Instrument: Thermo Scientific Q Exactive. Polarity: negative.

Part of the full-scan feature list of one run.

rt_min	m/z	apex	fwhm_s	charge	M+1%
7.25	764.006	4.4e4	21	-	-
7.25	676.001	3.8e4	17	-	-
7.27	517.989	4.0e5	26	-	-
7.27	172.098	3.9e5	9	-	-
7.27	551.993	2.1e5	26	-	-
7.27	623.996	1.9e5	34	-	-
7.27	596.496	1.8e5	34	-	-
7.27	622.998	1.6e5	29	-	-
7.27	458.995	1.3e5	36	-	-
7.27	624.994	1.3e5	34	-	-
7.27	697.996	1.2e5	26	-	-
7.27	413.980	1.2e5	26	-	-
7.27	196.973	9.6e4	29	-	-
7.27	784.004	9.2e4	29	3	152
7.27	639.666	8.1e4	14	-	-
7.27	468.980	6.5e4	37	-	-
7.27	694.999	6.2e4	26	-	-
7.27	928.340	6.1e4	26	-	-
7.27	838.339	5.5e4	29	-	-
7.27	819.671	5.2e4	24	-	-
7.27	233.950	4.8e4	30	-	-
7.27	534.323	4.7e4	20	-	-
7.27	235.006	3.8e4	104	-	-
7.30	381.488	4.4e5	26	-	-
7.30	490.489	4.1e5	26	-	-
7.30	437.486	3.4e5	26	-	-
7.30	488.492	3.4e5	27	-	-
7.30	837.007	2.3e5	27	-	-
7.30	641.663	1.7e5	20	-	-
7.30	543.492	1.6e5	24	-	-
7.30	621.999	1.6e5	26	-	-
7.30	514.993	1.6e5	26	-	-
7.30	570.993	1.3e5	29	-	-
7.30	946.008	1.2e5	10	-	-
7.30	569.994	1.2e5	24	-	-
7.30	872.675	1.2e5	24	-	-
7.30	767.335	1.1e5	13	-	-
7.30	493.485	1.1e5	26	-	-
7.30	594.499	1.1e5	29	-	-
7.30	195.888	9.1e4	27	-	-
7.30	357.481	8.1e4	24	-	-
7.30	834.012	8.0e4	29	-	-
7.30	587.994	7.8e4	24	-	-
7.30	355.484	6.3e4	17	-	-
7.30	925.678	6.0e4	19	-	-
7.30	943.345	5.8e4	24	-	-
7.30	249.978	5.8e4	24	-	-
7.30	980.012	5.2e4	27	-	-
7.30	819.005	4.1e4	10	-	-
7.30	732.997	4.1e4	9	-	-
7.32	838.671	2.2e5	24	3	78
7.32	516.658	2.1e5	24	-	-
7.32	410.652	1.3e5	24	-	-
7.32	599.491	1.3e5	24	1	54
7.32	141.029	1.2e5	30	-	-
7.32	143.027	1.2e5	32	-	-
7.32	87.999	9.4e4	27	-	-
7.32	141.973	8.1e4	26	-	-
7.32	143.970	7.9e4	27	-	-
7.32	482.654	7.5e4	31	-	-
7.32	639.001	6.4e4	9	-	-
7.32	390.987	6.1e4	20	-	-
7.32	929.005	4.5e4	26	-	-
7.32	944.677	4.5e4	27	3	220
7.32	622.664	4.5e4	9	-	-
7.32	870.677	3.9e4	17	-	-
7.35	352.989	2.8e5	27	-	-
7.35	445.322	2.7e5	24	-	-
7.35	385.482	2.5e5	26	-	-
7.35	445.987	2.4e5	24	-	-
7.35	326.487	2.3e5	26	-	-
7.35	380.489	2.2e5	26	-	-
7.35	487.494	2.1e5	26	-	-
7.35	304.978	1.8e5	24	-	-
7.35	597.494	1.7e5	34	-	-
7.35	409.320	1.6e5	23	-	-
7.35	439.483	1.5e5	24	1	35
7.35	595.497	1.4e5	26	-	-
7.35	787.000	1.3e5	20	-	-
7.35	873.339	1.2e5	24	-	-
7.35	659.997	1.2e5	23	-	-
7.35	642.329	1.2e5	27	-	-
7.35	541.495	1.1e5	24	-	-
7.35	176.952	1.1e5	29	-	-
7.35	764.672	1.0e5	20	-	-
7.35	871.344	9.8e4	27	-	-
7.35	486.495	9.5e4	24	-	-
7.35	554.656	9.3e4	27	-	-
7.35	872.009	9.2e4	27	-	-
7.35	874.672	9.2e4	23	-	-
7.35	70.965	8.9e4	24	-	-
7.35	143.028	8.8e4	24	-	-
7.35	875.338	8.8e4	26	-	-
7.35	498.657	8.7e4	21	-	-
7.35	729.336	8.6e4	21	-	-
7.35	386.480	8.4e4	26	-	-
7.35	621.000	8.3e4	24	-	-
7.35	731.001	8.2e4	27	-	-
7.35	781.674	8.0e4	19	-	-
7.35	571.991	7.9e4	26	-	-
7.35	943.012	7.7e4	30	-	-
7.35	728.005	7.6e4	21	-	-
7.35	606.994	7.3e4	20	-	-
7.35	728.671	7.3e4	17	-	-
7.35	196.064	6.6e4	24	-	-
7.35	834.677	6.6e4	34	-	-
7.35	781.008	6.5e4	31	-	-
7.35	235.049	6.4e4	9	-	-
7.35	572.990	5.8e4	23	-	-
7.35	463.488	5.8e4	23	-	-
7.35	704.499	5.0e4	20	-	-
7.35	379.491	4.9e4	16	-	-
7.37	300.984	1.6e5	27	-	-
7.37	783.006	1.6e5	24	-	-
7.37	481.988	1.5e5	21	-	-
7.37	405.992	1.2e5	27	-	-
7.37	838.505	9.7e4	24	-	-
7.37	72.923	9.1e4	30	-	-
7.37	231.953	8.3e4	29	-	-
7.37	642.996	7.3e4	26	-	-
7.37	193.893	7.0e4	30	-	-
7.37	926.343	6.9e4	29	-	-
7.37	680.327	6.2e4	7	-	-
7.37	768.666	5.7e4	29	-	-
7.37	349.996	5.4e4	29	-	-
7.37	586.663	5.0e4	24	-	-
7.37	500.654	4.5e4	21	-	-
7.37	335.125	4.4e4	9	-	-
7.37	677.997	4.3e4	20	-	-
7.37	876.669	4.0e4	14	-	-
7.39	275.481	2.7e5	26	-	-
7.39	444.656	2.6e5	23	-	-
7.39	406.991	1.3e5	26	-	-
7.39	70.927	1.2e5	27	-	-
7.39	836.508	9.1e4	27	-	-
7.39	87.946	9.1e4	29	-	-
7.39	194.976	8.5e4	30	-	-
7.39	129.940	6.8e4	29	-	-
7.39	198.970	5.4e4	23	-	-
7.39	925.011	4.9e4	24	-	-
7.39	835.509	4.9e4	23	-	-
7.39	924.345	4.6e4	9	-	-
7.42	252.973	3.7e5	27	-	-
7.42	428.320	2.6e5	26	-	-
7.42	500.987	2.2e5	26	-	-
7.42	434.491	2.0e5	26	-	-
7.42	307.974	1.3e5	27	-	-
7.42	178.949	1.3e5	34	-	-
7.42	140.922	1.3e5	26	-	-
7.42	142.918	1.2e5	26	-	-
7.42	874.007	1.2e5	27	-	-
7.42	329.981	1.0e5	24	-	-
7.42	677.666	9.4e4	24	-	-
7.42	514.661	9.4e4	9	-	-
7.42	462.324	8.6e4	26	-	-
7.42	840.668	8.5e4	24	3	91
7.42	606.328	8.1e4	24	-	-
7.42	447.984	8.1e4	21	-	-
7.42	545.490	8.1e4	27	-	-
7.42	430.316	6.4e4	30	-	-
7.42	89.942	6.2e4	29	-	-
7.42	800.007	5.7e4	30	-	-
7.42	979.347	5.6e4	14	-	-
7.42	943.512	4.9e4	24	-	-
7.42	327.984	4.5e4	19	-	-
7.44	436.488	4.3e5	26	-	-
7.44	694.001	4.0e5	24	-	-
7.44	500.322	3.9e5	26	-	-
7.44	491.488	3.4e5	26	-	-
7.44	693.336	3.1e5	24	1	26
7.44	496.993	2.8e5	23	-	-
7.44	438.485	2.6e5	26	-	-
7.44	837.340	2.5e5	26	-	-
7.44	553.325	1.9e5	24	-	-
7.44	692.670	1.8e5	24	1	29
7.44	501.653	1.8e5	24	-	-
7.44	480.657	1.8e5	24	-	-
7.44	463.655	1.5e5	23	-	-
7.44	553.991	1.5e5	24	-	-
7.44	459.994	1.3e5	27	-	-
7.44	659.331	1.3e5	24	-	-
7.44	801.340	1.2e5	19	-	-
7.44	658.666	1.1e5	29	-	-
7.44	640.333	9.8e4	26	-	-
7.44	408.655	9.6e4	26	-	-
7.44	803.336	8.4e4	17	-	-
7.44	927.674	7.1e4	31	-	-
7.44	117.056	6.5e4	81	-	-
7.44	782.007	6.4e4	17	3	183
7.44	495.661	6.3e4	20	-	-
7.44	464.486	6.3e4	11	-	-
7.44	540.497	5.3e4	31	-	-
7.44	331.978	5.3e4	9	-	-
7.44	257.925	5.1e4	24	-	-
7.44	483.985	5.0e4	23	-	-
7.44	273.484	4.5e4	21	-	-
7.44	197.884	4.3e4	24	-	-
7.44	357.062	4.0e4	6	-	-
7.44	144.914	4.0e4	23	-	-
7.44	839.668	4.0e4	11	-	-
7.47	411.983	4.3e5	26	1	26
7.47	695.333	4.2e5	26	-	-
7.47	435.489	3.8e5	26	-	-
7.47	302.981	3.7e5	26	-	-
7.47	146.967	3.3e5	27	-	-
7.47	836.009	3.3e5	24	-	-
7.47	427.654	2.9e5	26	-	-
7.47	426.988	2.9e5	24	-	-
7.47	697.330	2.1e5	24	-	-
7.47	836.674	2.1e5	26	1	24
7.47	492.486	2.1e5	26	-	-
7.47	513.995	1.9e5	27	-	-
7.47	515.327	1.8e5	24	-	-
7.47	783.671	1.6e5	23	-	-
7.47	481.322	1.6e5	23	-	-
7.47	496.328	1.4e5	26	-	-
7.47	425.657	1.3e5	11	-	-
7.47	429.651	1.3e5	26	-	-
7.47	766.004	1.1e5	19	-	-
7.47	433.492	1.0e5	24	-	-
7.47	360.977	1.0e5	27	-	-
7.47	276.932	9.7e4	30	-	-
7.47	800.673	9.7e4	27	-	-
7.47	587.330	9.4e4	17	-	-
7.47	658.000	9.4e4	21	-	-
7.47	802.005	9.1e4	26	-	-
7.47	675.002	8.6e4	26	-	-
7.47	765.337	8.3e4	24	-	-
7.47	730.668	8.3e4	26	-	-
7.47	676.333	8.2e4	26	-	-
7.47	604.997	7.8e4	26	-	-
7.47	768.001	7.8e4	21	-	-
7.47	732.665	7.7e4	11	-	-
7.47	661.328	7.7e4	26	-	-
7.47	842.000	7.7e4	33	-	-
7.47	593.500	7.4e4	21	-	-
7.47	657.334	6.6e4	27	-	-
7.47	180.947	6.4e4	27	-	-
7.47	804.001	6.3e4	26	-	-
7.47	424.991	5.8e4	19	-	-
7.47	391.653	5.7e4	20	-	-
7.47	679.662	5.6e4	23	-	-
7.47	549.330	4.9e4	10	-	-
7.47	624.662	4.5e4	9	-	-
7.47	891.007	4.2e4	9	-	-
7.47	893.003	4.1e4	9	-	-
7.49	332.478	3.7e5	32	-	-
7.49	198.954	2.7e5	33	-	-
7.49	276.479	2.4e5	26	-	-
7.49	517.323	2.1e5	26	-	-
7.49	426.323	2.0e5	24	-	-
7.49	552.659	2.0e5	24	-	-
7.49	274.483	1.9e5	24	-	-
7.49	568.996	1.2e5	27	-	-
7.49	518.655	1.0e5	24	3	108
7.49	356.483	9.8e4	26	-	-
7.49	785.668	9.8e4	26	-	-
7.49	549.996	9.7e4	10	-	-
7.49	411.318	9.4e4	24	-	-
7.49	328.983	9.1e4	30	-	-
7.49	479.325	8.3e4	20	-	-
7.49	534.989	6.7e4	14	-	-
7.49	588.660	6.3e4	41	-	-
7.49	589.992	6.0e4	7	-	-
7.51	384.483	3.9e5	26	-	-
7.51	428.985	1.9e5	23	-	-
7.51	785.003	1.6e5	26	1	40
7.51	479.991	1.5e5	23	-	-
7.51	333.477	1.2e5	29	-	-
7.51	164.035	1.0e5	10	-	-
7.51	731.999	9.8e4	29	-	-
7.51	330.980	8.7e4	26	-	-
7.51	927.009	8.5e4	26	-	-
7.51	675.668	8.2e4	21	-	-
7.51	159.085	8.1e4	30	-	-
7.51	497.991	6.5e4	21	-	-
7.51	392.319	5.6e4	23	-	-
7.51	467.981	5.4e4	21	-	-
7.51	769.331	5.3e4	13	-	-
7.51	945.509	5.3e4	19	-	-
7.51	478.660	5.0e4	20	-	-
7.51	944.510	5.0e4	27	-	-
7.51	355.484	4.9e4	10	-	-
7.51	978.680	4.1e4	19	-	-
7.51	145.025	3.8e4	19	-	-
7.54	410.985	4.0e5	26	-	-
7.54	110.917	3.9e5	27	-	-
7.54	443.990	2.1e5	24	-	-
7.54	446.653	2.0e5	26	-	-
7.54	551.328	1.8e5	24	-	-
7.54	359.979	1.7e5	26	-	-
7.54	277.478	1.5e5	26	-	-
7.54	542.494	1.5e5	26	-	-
7.54	519.986	1.5e5	26	-	-
7.54	730.002	1.4e5	11	-	-
7.54	837.506	1.4e5	23	-	-
7.54	447.319	1.3e5	26	-	-
7.54	640.998	1.3e5	26	-	-
7.54	550.662	1.3e5	24	-	-
7.54	766.669	1.1e5	27	-	-
7.54	835.010	1.1e5	31	3	115
7.54	660.663	1.0e5	24	-	-
7.54	731.333	9.4e4	24	-	-
7.54	802.669	9.1e4	29	-	-
7.54	464.321	8.8e4	26	-	-
7.54	698.661	8.7e4	24	-	-
7.54	278.477	8.7e4	24	-	-
7.54	443.325	8.7e4	27	-	-
7.54	643.660	7.8e4	17	-	-
7.54	605.662	7.6e4	27	-	-
7.54	945.342	7.0e4	26	-	-
7.54	839.503	6.9e4	29	-	-
7.54	483.320	5.8e4	21	-	-
7.54	841.334	4.8e4	9	-	-
7.54	232.925	4.8e4	23	-	-
7.54	348.998	4.6e4	26	-	-
7.54	462.489	4.6e4	19	-	-
7.54	203.042	4.5e4	9	-	-
7.54	804.667	4.4e4	16	-	-
7.54	494.483	3.9e4	20	-	-
7.56	158.082	1.4e5	14	-	-
7.56	502.319	7.9e4	24	-	-
7.56	519.320	6.4e4	27	-	-
7.56	546.487	4.6e4	17	-	-
7.56	145.070	4.0e4	32	-	-
7.59	258.921	1.6e5	34	-	-
7.59	329.092	1.4e5	13	-	-
7.59	144.066	6.9e4	12	-	-
7.59	79.939	5.2e4	6	-	-
7.61	183.999	7.8e4	30	-	-
7.61	182.002	7.0e4	33	-	-
7.61	139.007	5.3e4	6	-	-
7.61	235.006	5.1e4	17	-	-
7.61	131.035	5.1e4	67	-	-
7.61	350.995	4.4e4	10	-	-
7.63	77.015	1.8e5	58	-	-
7.63	312.908	1.2e5	49	1	32
7.63	146.867	1.0e5	33	-	-
7.63	237.003	6.3e4	50	-	-
7.63	198.934	6.1e4	6	-	-
7.63	200.931	5.4e4	29	-	-
7.63	108.029	4.7e4	53	-	-
7.63	145.050	4.1e4	6	-	-
7.63	133.052	3.9e4	38	-	-
7.66	210.931	3.0e5	55	-	-
7.66	130.889	1.2e5	13	-	-
7.66	144.869	1.1e5	22	-	-
7.66	128.892	1.1e5	14	-	-
7.66	252.942	8.2e4	33	-	-
7.66	365.011	8.2e4	9	-	-
7.66	88.004	7.8e4	67	-	-
7.66	286.912	7.3e4	9	-	-
7.66	209.934	7.2e4	51	-	-
7.66	174.964	5.6e4	7	-	-
7.66	132.886	4.6e4	13	-	-
7.68	330.919	4.1e5	22	1	24
7.68	96.922	1.9e5	47	-	-
7.68	130.957	1.9e5	47	-	-
7.68	220.971	1.7e5	17	-	-
7.68	158.871	1.1e5	13	-	-
7.68	158.061	1.1e5	45	-	-
7.68	108.902	8.3e4	25	-	-
7.68	143.071	8.3e4	96	-	-
7.68	132.954	7.2e4	42	-	-
7.68	222.968	6.1e4	26	-	-
7.68	160.868	5.9e4	13	-	-
7.68	164.839	5.2e4	9	-	-
7.68	110.899	5.1e4	53	-	-
7.68	217.062	4.4e4	25	-	-
7.68	192.958	4.0e4	35	-	-
7.71	276.978	3.6e5	10	1	12
7.71	128.999	3.5e5	19	-	-
7.71	287.034	3.4e5	10	-	-
7.71	96.970	2.9e5	95	-	-
7.71	116.972	2.5e5	91	-	-
7.71	166.051	2.2e5	20	-	-
7.71	144.045	2.1e5	17	1	18
7.71	323.011	2.1e5	10	-	-
7.71	218.934	1.7e5	7	-	-
7.71	86.025	1.3e5	129	-	-
7.71	329.922	1.1e5	20	-	-
7.71	291.013	1.0e5	10	-	-
7.71	286.038	9.1e4	10	-	-
7.71	236.064	9.1e4	36	-	-
7.71	118.969	8.6e4	89	-	-
7.71	168.044	8.0e4	9	-	-
7.71	275.981	7.9e4	12	-	-
7.71	325.008	7.0e4	10	-	-
7.71	265.037	7.0e4	9	-	-
7.71	300.968	6.3e4	12	-	-
7.71	222.990	6.0e4	10	-	-
7.71	273.047	5.8e4	10	-	-
7.71	159.905	5.6e4	9	-	-
7.71	220.929	5.6e4	20	-	-
7.71	132.068	5.5e4	14	-	-
7.71	137.986	5.5e4	26	-	-
7.71	371.105	5.3e4	22	-	-
7.71	162.842	4.7e4	10	-	-
7.71	302.045	4.6e4	9	-	-
7.71	322.014	4.3e4	10	-	-
